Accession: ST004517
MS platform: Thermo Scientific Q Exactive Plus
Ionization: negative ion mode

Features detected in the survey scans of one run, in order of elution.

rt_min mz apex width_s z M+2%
10.38 549.3438 2.3e5 3 1 8
10.38 520.2920 9.3e4 3 1 -
10.39 1047.5639 3.4e5 3 1 20
10.39 321.0519 9.6e4 4 1 -
10.40 272.1295 6.0e5 4 1 -
10.41 624.3390 2.6e5 3 1 9
10.41 381.2284 1.6e5 4 1 -
10.42 251.1291 2.5e5 4 1 -
10.43 146.9660 5.7e5 2 - -
10.44 279.1604 1.2e5 4 1 -
10.44 367.2128 9.0e4 4 1 -
10.45 373.2598 2.5e5 4 1 -
10.45 223.0978 1.6e5 3 1 7
10.45 537.3915 1.3e5 3 1 -
10.47 343.2128 3.5e5 4 1 -
10.47 1091.5710 2.5e5 3 1 20
10.48 349.1692 1.3e5 3 1 -
10.49 607.3139 2.1e5 7 1 8
10.50 146.9660 5.8e5 4 - -
10.50 371.2441 1.4e5 7 1 -
10.50 583.2947 9.4e4 4 1 -
10.51 534.3075 3.3e5 3 1 5
10.51 356.1755 1.5e5 3 2 -
10.53 423.2755 1.2e5 3 1 -
10.54 413.2006 1.4e5 7 1 -
10.55 1135.5983 2.5e5 3 1 19
10.55 529.3385 9.4e4 3 1 -
10.56 453.2870 3.5e5 3 1 5
10.57 675.3035 1.4e5 3 1 9
10.58 485.2215 5.6e5 6 - -
10.58 340.2131 9.6e4 4 1 -
10.59 405.2644 9.8e5 3 1 3
10.59 811.5602 3.2e5 3 1 17
10.59 551.1954 1.1e5 3 1 16
10.59 715.3912 9.2e4 3 1 -
10.59 1047.5641 9.1e4 4 1 17
10.59 473.2522 2.6e5 4 1 -
10.61 271.0614 3.4e5 4 1 -
10.61 509.2392 9.1e4 3 1 -
10.61 415.1797 9.1e4 4 1 -
10.62 1179.6247 1.9e5 3 1 24
10.62 271.1553 1.1e5 4 1 -
10.62 411.2390 1.4e5 4 1 -
10.64 479.0620 1.7e5 3 1 -
10.64 506.3123 1.3e5 3 1 -
10.65 531.2998 1.8e5 4 1 -
10.65 294.1462 1.0e5 4 1 -
10.66 379.2127 3.4e5 3 1 -
10.66 480.2141 1.4e5 6 1 -
10.67 146.9660 8.6e5 32 - -
10.67 485.1853 2.4e5 3 1 -
10.67 235.9263 1.9e5 57 - -
10.67 329.2336 1.4e5 3 1 -
10.67 570.3435 9.5e4 3 1 -
10.67 393.2648 9.3e4 3 1 -
10.67 1091.5711 8.9e4 4 1 17
10.68 101.9809 2.1e5 55 - -
10.68 337.0332 1.7e5 4 1 -
10.68 129.9758 1.1e5 54 - -
10.68 354.0621 1.1e5 3 1 -
10.68 332.0414 1.0e5 3 1 -
10.68 539.0987 9.7e4 3 1 -
10.68 178.9779 9.4e4 57 - -
10.69 520.3281 3.0e5 3 1 6
10.69 387.2026 2.7e5 4 1 -
10.70 529.2842 1.7e5 4 1 -
10.70 315.1355 9.3e4 4 - -
10.70 297.1258 9.2e4 6 1 -
10.71 745.3654 8.8e4 3 1 -
10.72 513.3434 1.9e5 3 1 -
10.72 225.0406 1.5e5 4 1 -
10.72 357.0864 1.1e5 3 1 -
10.73 837.4400 5.6e5 3 1 14
10.73 423.0031 1.2e5 4 1 -
10.74 371.1171 2.9e5 5 1 4
10.74 313.1196 2.7e5 4 1 -
10.75 423.0393 6.6e5 4 1 3
10.75 453.2861 2.7e5 4 1 5
10.75 462.2863 9.9e4 4 1 -
10.76 607.3139 2.6e5 4 1 7
10.77 327.2178 5.9e5 8 1 2
10.79 423.2752 5.6e5 3 1 4
10.79 499.3279 1.4e5 3 1 -
10.79 491.2629 1.0e5 3 1 -
10.79 486.2710 9.7e4 3 1 -
10.80 483.3329 1.3e5 3 1 -
10.81 223.1012 1.3e5 3 1 -
10.81 505.3287 1.3e5 3 1 -
10.81 405.2647 1.2e5 3 1 -
10.82 415.1434 1.4e5 3 1 -
10.83 411.1848 1.9e5 3 1 -
10.84 449.2546 2.0e5 4 1 -
10.84 214.8802 1.1e5 56 - -
10.85 285.0406 6.3e5 4 1 2
10.85 353.2335 5.6e5 3 1 3
10.85 467.2110 1.9e5 5 1 -
10.85 493.2242 9.2e4 3 1 -
10.86 343.2127 1.1e5 4 1 -
10.86 499.3278 1.3e5 3 1 47
10.87 519.3443 9.8e4 3 1 11
10.87 487.2373 9.6e4 6 1 -
10.88 553.3208 2.0e5 3 1 -
10.88 248.0977 2.8e5 3 1 4
10.90 521.3234 6.2e5 3 1 6
10.90 293.1397 2.5e5 3 1 -
10.92 415.2162 1.4e5 4 1 -
10.92 527.2686 1.3e5 6 1 -
10.92 481.3171 9.9e4 4 1 -
10.93 564.3655 3.2e5 3 1 8
10.93 381.1921 2.2e5 5 1 -
10.94 423.2755 3.8e5 3 1 3
10.94 511.2854 2.8e5 3 1 -
10.94 315.1354 2.0e5 3 - -
10.94 449.0550 1.5e5 4 1 -
10.94 809.4566 1.3e5 3 1 18
10.96 367.2105 1.7e5 3 1 -
10.96 587.2879 1.5e5 3 1 -
10.96 408.2241 1.1e5 3 - -
10.97 227.1291 1.1e5 6 1 -
10.98 511.3276 9.7e4 8 1 -
10.98 485.2215 9.3e4 5 1 -
10.98 409.2233 1.4e5 4 1 -
10.99 837.4399 1.1e5 4 1 15
11.00 487.2848 1.2e5 2 1 -
11.02 553.3208 4.4e5 4 1 9
11.02 187.8612 1.9e5 94 - -
11.02 189.8582 1.3e5 56 - -
11.02 162.8392 1.3e5 57 - -
11.02 160.8421 1.3e5 57 - -
11.02 341.1031 5.1e5 4 1 2
11.02 391.2491 2.4e5 3 1 -
11.04 201.1498 2.1e5 3 1 -
11.05 301.0718 1.8e5 3 1 -
11.05 84.9907 8.9e4 54 - -
11.05 411.1847 3.7e5 4 1 -
11.05 483.3327 2.2e5 2 1 -
11.05 491.2628 9.2e4 2 - -
11.07 146.9659 7.7e5 3 - -
11.07 263.1290 1.3e5 3 - -
11.07 492.2580 7.4e5 3 - -
11.07 283.1187 3.7e5 4 - -
11.07 403.2701 3.6e5 10 1 -
11.07 315.1352 2.2e5 2 - -
11.07 430.2268 1.7e5 3 - -
11.07 486.2709 1.6e5 2 - -
11.09 831.5854 7.5e5 3 1 -
11.09 242.1760 4.9e5 3 - -
11.09 117.0193 3.0e5 100 - -
11.09 995.6125 2.3e5 4 - -
11.09 308.1377 1.1e5 11 - -
11.09 553.3386 9.8e4 10 - -
11.10 90.7306 8.2e5 3 - -
11.10 531.2993 4.0e5 3 - -
11.10 872.5202 3.8e5 3 1 -
11.10 84.0089 3.8e5 6 - -
11.10 113.3226 3.7e5 5 - -
11.10 507.2049 2.9e5 7 - -
11.10 548.2087 2.1e5 4 - -
11.10 128.0352 2.1e5 9 - -
11.10 878.6133 2.0e5 5 - -
11.10 452.9649 1.9e5 5 - -
11.10 371.2436 1.8e5 5 - -
11.10 93.0632 1.8e5 3 - -
11.10 407.0070 1.7e5 5 - -
11.10 84.0075 1.6e5 7 - -
11.10 467.2651 1.3e5 9 - -
11.10 868.5294 1.3e5 6 - -
11.10 316.1351 1.2e5 5 - -
11.10 93.1748 1.0e5 5 - -
11.10 414.2314 9.5e4 6 - -
11.11 97.4400 4.8e5 5 - -
11.11 851.5932 4.0e5 5 1 -
11.11 505.2576 3.9e5 5 1 -
11.11 579.3282 3.8e5 3 - -
11.11 521.2728 3.8e5 4 - -
11.11 468.2599 3.6e5 5 - -
11.11 203.8933 3.3e5 3 - -
11.11 101.8212 3.1e5 5 - -
11.11 90.3969 3.0e5 3 - -
11.11 829.5704 2.6e5 5 - -
11.11 466.2642 2.5e5 4 - -
11.11 869.5352 1.9e5 5 - -
11.11 407.5516 1.8e5 6 - -
11.11 407.0150 1.7e5 5 - -
11.11 100.9333 1.6e5 6 - -
11.11 453.6042 1.6e5 7 - -
11.11 329.0666 1.6e5 3 - -
11.11 525.2157 1.5e5 5 - -
11.11 490.2805 1.4e5 6 - -
11.11 835.5585 1.2e5 6 - -
11.11 113.5735 1.1e5 5 - -
11.11 164.0716 9.8e4 8 - -
11.13 97.4389 4.4e5 4 - -
11.13 90.6184 2.3e5 4 - -
11.13 565.2837 1.5e5 5 - -
11.13 503.2495 1.4e5 6 - -
11.13 495.2959 1.3e5 5 - -
11.13 497.3119 1.2e5 10 - -
11.15 112.9854 9.4e5 5 - -
11.15 476.2706 4.3e5 9 - -
11.15 373.1689 3.6e5 6 1 -
11.15 313.1195 2.0e5 7 - -
11.15 553.2096 1.3e5 9 1 -
11.15 97.8387 1.2e5 3 - -
11.16 697.3644 4.9e5 2 1 -
11.16 331.2489 4.8e5 4 1 -
11.16 97.7281 4.5e5 3 - -
11.16 315.0510 3.8e5 4 1 -
11.16 375.1847 3.4e5 4 - -
11.16 901.5633 3.0e5 4 1 23
11.18 965.5098 4.4e5 3 - -
11.18 556.2189 2.6e5 4 1 -
11.18 989.5896 2.4e5 2 - -
11.18 571.1672 2.1e5 3 - -
11.18 513.2891 1.9e5 12 - -
11.18 556.2580 1.6e5 4 - -
11.18 117.8119 1.4e5 3 - -
11.18 96.9600 1.3e5 5 - -
11.18 96.9581 1.2e5 4 - -
11.18 421.2600 1.1e5 4 - -
11.18 470.1855 1.1e5 4 - -
11.18 471.5789 1.0e5 3 - -
11.19 551.3048 7.4e5 7 1 -
11.19 535.1454 5.6e5 4 1 -
11.19 877.5646 4.4e5 4 1 -
11.19 273.1708 2.0e5 4 - -
11.19 529.2840 1.9e5 9 1 -
11.19 501.3227 1.0e5 5 - -
11.20 423.2751 9.4e5 3 1 -
11.20 895.5758 3.8e5 3 1 28
11.20 214.8801 2.0e5 11 - -
11.20 499.3278 1.6e5 2 - -
11.21 555.2268 1.3e5 2 - -
11.21 494.3132 9.9e4 4 - -
11.22 235.9262 1.3e5 39 - -
11.23 1133.5611 5.0e5 3 1 22
11.23 373.1294 2.5e5 3 1 -
11.23 508.3280 1.8e5 3 1 -
11.23 345.0616 1.8e5 3 1 -
11.23 521.3237 1.6e5 3 1 -
11.23 563.3702 1.2e5 3 - -
11.23 513.3434 9.2e5 3 1 5
11.23 397.2054 6.4e5 3 1 5
11.23 466.1984 5.6e5 3 1 -
11.23 393.0288 4.4e5 3 1 -
11.23 227.1290 2.7e5 4 1 -
11.23 528.2636 2.6e5 3 1 -
11.23 121.0293 1.6e5 5 - -
11.23 503.3382 9.7e4 3 - -
11.24 198.9364 9.3e4 21 - -
11.25 336.1597 1.1e5 5 2 -
11.26 379.0436 1.9e5 3 1 -
11.26 467.2647 1.4e5 3 - -
11.26 207.9312 1.0e5 31 - -
11.28 378.2652 3.2e5 3 1 -
11.28 553.3207 2.5e5 4 1 -
11.28 409.2232 1.3e5 4 - -
11.28 811.5601 5.9e5 2 1 -
11.28 509.2191 3.7e5 3 1 -
11.28 490.2809 3.6e5 2 1 -
11.28 893.5612 2.4e5 2 1 -
11.28 468.2598 2.3e5 2 1 32
11.28 441.2411 1.8e5 2 1 27
11.28 474.2559 1.6e5 4 - -
11.28 572.2146 8.8e4 3 1 -
11.30 506.3123 5.3e5 3 1 -
11.30 663.3542 1.3e5 2 1 -
11.30 320.0776 7.3e5 3 1 -
11.30 342.0983 5.8e5 3 1 -
11.30 151.0399 2.9e5 3 1 -
11.30 325.0695 2.7e5 3 1 -
11.30 424.2788 1.9e5 5 - -
11.30 481.3170 1.6e5 6 1 -
11.30 585.2719 1.2e5 3 - -
11.31 89.0244 6.1e5 57 - -
11.31 495.2963 4.3e5 3 1 -
11.31 392.2291 3.5e5 5 1 -
11.31 303.0875 2.1e5 3 1 -
11.31 397.2212 1.1e5 8 - -
11.33 837.4396 4.9e5 3 1 14
11.33 392.2089 1.3e5 3 1 -
11.33 650.3000 1.2e5 3 1 -
11.33 443.2567 1.2e5 3 - -
11.33 288.1221 9.9e4 34 - -
11.33 475.2677 4.9e5 3 1 -
11.33 815.5909 3.3e5 3 1 -
11.33 470.2747 3.1e5 3 - -
11.33 486.0652 3.0e5 4 1 -
11.33 809.3984 2.6e5 3 - -
11.33 492.2965 2.5e5 3 1 -
11.33 121.0293 2.3e5 16 1 -
11.33 567.3175 1.3e5 3 1 -
11.33 517.2835 1.0e5 4 - -
11.34 423.2752 7.3e5 7 - -
11.34 469.0750 5.7e5 4 1 5
11.34 464.0832 4.1e5 4 1 -
11.34 273.0769 2.0e5 4 1 -
11.34 501.0127 1.4e5 4 1 -
11.34 508.0858 1.2e5 4 1 -
11.34 449.2541 1.0e5 4 - -
11.34 395.2439 9.8e4 4 - -
11.34 486.1035 9.5e4 4 - -
11.36 499.3276 3.9e5 3 1 -
11.36 604.3100 2.7e5 3 - -
11.36 621.2968 1.4e5 4 - -
11.36 297.1271 1.1e5 35 - -
11.36 561.3098 1.0e5 4 1 -
11.37 464.1825 3.6e5 3 1 -
11.37 565.2836 1.5e5 4 - -
11.37 610.3592 9.1e4 5 - -
11.37 749.3023 8.8e4 3 - -
11.38 551.3047 3.9e5 4 1 -
11.38 443.2109 2.0e5 6 1 -
11.40 421.1302 4.3e5 4 1 -
11.40 457.2267 1.2e5 3 - -
11.40 469.2805 9.7e5 3 1 -
11.40 481.3169 2.4e5 3 1 -
11.40 513.3433 2.3e5 4 1 -
11.40 484.2014 1.9e5 3 1 -
11.40 495.3328 1.1e5 4 - -
11.42 530.1303 4.6e5 3 1 7
11.42 481.0908 3.8e5 3 1 29
11.42 569.3333 1.9e5 4 1 -
11.43 483.3332 4.0e5 3 1 -
11.43 915.4009 2.7e5 3 1 -
11.43 492.3330 2.7e5 3 1 -
11.43 467.2110 7.7e5 3 1 -
11.43 259.1011 1.4e5 3 - -
11.43 517.2835 9.4e4 7 1 -
11.44 445.1141 8.5e5 3 1 -
11.44 731.2936 4.6e5 3 1 12
11.44 497.3488 3.1e5 3 1 -
11.44 239.0927 2.0e5 3 1 -
11.44 414.2323 1.7e5 2 1 -
11.44 556.2588 1.5e5 6 1 -
11.45 510.2533 4.9e5 3 1 -
11.45 356.1755 2.4e5 3 2 -
11.45 254.6233 1.1e5 3 2 -
11.45 229.1446 8.9e4 3 - -
11.47 610.3597 1.3e5 3 1 -
11.48 467.2651 3.8e5 3 1 -
11.48 566.3158 1.7e5 2 - -
11.48 837.4401 1.9e5 3 1 15
11.48 567.3182 1.5e5 4 - -
11.48 421.2597 1.3e5 7 1 -
11.48 583.3130 9.4e4 2 1 -
11.49 255.0665 4.8e5 3 1 -
11.49 376.2705 4.5e5 3 1 -
11.49 599.2875 9.8e4 2 1 -
11.49 757.2949 9.2e4 7 1 -
11.50 569.3331 7.3e5 3 1 -
11.50 483.2059 2.5e5 3 1 -
11.50 553.3205 2.4e5 3 - -
11.50 552.1360 1.1e5 3 - -
11.52 489.1403 3.6e5 3 1 -
11.52 567.2993 1.3e5 19 - -
11.53 513.3432 4.4e5 4 1 -
11.53 985.5032 2.1e5 3 1 16
11.53 513.2891 2.0e5 4 1 -
11.53 565.2837 1.8e5 5 - -
11.53 497.3120 1.7e5 4 - -
11.53 572.3255 1.5e5 2 - -
11.54 425.2004 3.4e5 3 1 -
11.54 403.2489 3.4e5 3 1 -
11.54 301.1558 3.0e5 3 1 -
11.54 449.2546 2.6e5 3 1 -
11.54 520.3279 1.3e5 3 1 -
11.54 527.2980 1.1e5 3 - -
11.54 298.1450 9.3e4 3 - -
11.54 621.2945 8.9e4 3 - -
11.56 478.3173 2.0e5 3 - -
11.56 537.2142 1.4e5 3 1 -
11.57 359.0774 3.8e5 4 1 -
11.57 459.0935 3.0e5 4 1 -
11.57 599.2512 1.4e5 3 1 -
11.57 503.3381 9.4e4 4 - -
11.58 452.3019 6.9e5 2 1 -
11.58 533.1666 3.6e5 2 1 -
11.58 324.2182 3.2e5 3 1 -
11.58 503.1197 2.0e5 3 1 -
11.58 377.2002 1.6e5 5 - -
11.59 495.3330 1.4e5 3 1 -
11.59 511.2734 1.3e5 7 1 -
11.59 621.2726 1.2e5 3 1 -
11.60 837.4400 3.1e5 3 1 -
11.60 523.3277 1.2e5 3 1 -
11.60 510.3436 1.2e5 3 - -
11.61 229.1446 8.1e5 3 1 -
11.61 301.1559 2.4e5 3 - -
11.61 412.2705 1.3e5 3 - -
11.61 971.5232 1.2e5 7 - -
11.61 537.3256 1.1e5 5 - -
11.62 451.2701 3.5e5 5 1 -
11.62 497.3485 3.2e5 3 1 -
11.62 577.1925 3.0e5 3 1 -
11.62 411.0336 1.3e5 3 - -
11.62 436.3068 1.2e5 4 - -
11.63 561.3180 8.8e5 3 1 -
11.63 427.2157 4.6e5 4 1 -
11.63 91.0036 2.6e5 36 - -
